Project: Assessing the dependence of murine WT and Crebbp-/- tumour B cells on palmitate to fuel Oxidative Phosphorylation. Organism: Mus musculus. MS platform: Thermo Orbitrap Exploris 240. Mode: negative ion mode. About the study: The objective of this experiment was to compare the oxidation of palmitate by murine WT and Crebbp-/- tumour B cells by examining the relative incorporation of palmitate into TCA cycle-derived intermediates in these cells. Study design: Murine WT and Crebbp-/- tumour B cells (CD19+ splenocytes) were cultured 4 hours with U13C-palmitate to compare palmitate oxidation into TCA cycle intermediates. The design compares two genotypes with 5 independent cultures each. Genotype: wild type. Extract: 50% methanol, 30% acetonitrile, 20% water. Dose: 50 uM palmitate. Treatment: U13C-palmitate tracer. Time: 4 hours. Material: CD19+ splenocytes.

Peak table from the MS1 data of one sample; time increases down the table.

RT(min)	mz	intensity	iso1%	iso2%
15.47	554.754	3.3e5	-	-
15.47	488.782	2.8e5	-	-
15.47	440.803	2.1e5	43	-
15.47	676.692	1.7e5	-	-
15.47	798.631	1.3e5	-	-
15.47	501.772	1.1e5	-	-
15.47	387.820	9.7e4	-	-
15.47	654.711	8.4e4	-	-
15.47	632.728	6.9e4	-	-
15.47	615.723	6.8e4	-	-
15.47	616.755	4.9e4	-	-
15.47	344.862	4.6e4	-	-
15.47	737.663	3.8e4	-	-
15.49	448.790	7.4e5	9	16
15.49	382.818	6.2e5	4	21
15.49	156.952	3.6e5	-	-
15.49	570.728	2.6e5	-	-
15.49	504.757	1.8e5	-	-
15.49	692.666	1.2e5	-	-
15.49	610.721	1.2e5	-	-
15.49	814.605	1.1e5	-	-
15.49	509.759	7.9e4	-	-
15.49	776.649	6.8e4	-	-
15.49	490.780	6.0e4	-	-
15.49	694.665	5.9e4	-	-
15.49	572.726	5.8e4	-	-
15.49	792.623	5.0e4	-	-
15.49	816.603	4.4e4	-	-
15.49	517.746	4.1e4	-	-
15.49	631.698	4.1e4	-	-
15.51	586.702	2.1e5	-	-
15.51	140.940	1.3e5	-	-
15.51	304.870	1.2e5	-	-
15.51	456.777	1.2e5	48	-
15.51	426.808	1.1e5	-	-
15.51	830.579	8.7e4	-	-
15.51	832.577	5.9e4	-	-
15.51	626.720	5.8e4	-	-
15.51	550.744	5.2e4	-	-
15.51	754.666	4.8e4	-	-
15.51	495.764	4.8e4	-	-
15.51	488.808	3.9e4	-	-
15.51	487.777	3.9e4	-	-
15.52	464.764	5.6e5	8	29
15.52	200.942	4.1e5	-	-
15.52	344.823	2.0e5	-	-
15.52	548.746	2.0e5	-	-
15.52	708.640	1.0e5	-	-
15.52	670.685	1.0e5	-	-
15.52	648.703	8.6e4	-	-
15.52	588.700	6.6e4	-	-
15.52	168.057	6.0e4	-	-
15.52	506.754	5.3e4	-	-
15.52	526.764	5.3e4	-	-
15.52	545.742	5.3e4	-	-
15.52	522.728	5.2e4	-	-
15.52	161.957	4.9e4	-	-
15.52	770.641	4.0e4	-	-
15.52	110.001	3.9e4	-	-
15.52	672.683	3.7e4	-	-
15.52	732.684	3.6e4	-	-
15.54	194.908	3.0e5	-	-
15.54	564.720	2.3e5	13	35
15.54	156.914	1.2e5	-	-
15.54	846.553	1.0e5	-	-
15.54	626.695	8.6e4	-	-
15.54	595.720	5.4e4	58	-
15.54	282.888	5.3e4	-	-
15.54	360.836	4.9e4	-	-
15.54	606.711	4.8e4	-	-
15.54	395.807	4.4e4	-	-
15.54	177.931	4.3e4	-	-
15.54	710.639	4.3e4	-	-
15.54	748.658	4.2e4	-	-
15.54	546.741	3.8e4	-	-
15.54	639.684	3.7e4	-	-
15.55	398.792	4.7e5	-	-
15.55	320.844	3.0e5	-	-
15.55	482.735	1.6e5	-	-
15.55	74.968	1.5e5	-	-
15.55	216.916	1.5e5	-	-
15.55	686.659	9.6e4	-	-
15.55	724.614	9.3e4	-	-
15.55	404.826	9.2e4	-	-
15.55	260.906	8.8e4	-	-
15.55	504.782	8.0e4	-	-
15.55	130.975	7.5e4	-	-
15.55	862.526	7.3e4	-	-
15.55	604.674	6.9e4	-	-
15.55	642.669	6.2e4	-	-
15.55	472.750	6.0e4	-	-
15.55	444.780	5.3e4	-	-
15.55	688.657	5.2e4	-	-
15.55	86.985	5.0e4	-	-
15.55	665.676	5.0e4	-	-
15.55	808.596	4.8e4	-	-
15.55	864.525	4.2e4	-	-
15.55	598.724	3.9e4	-	-
15.55	726.612	3.8e4	-	-
15.57	480.738	4.6e5	-	-
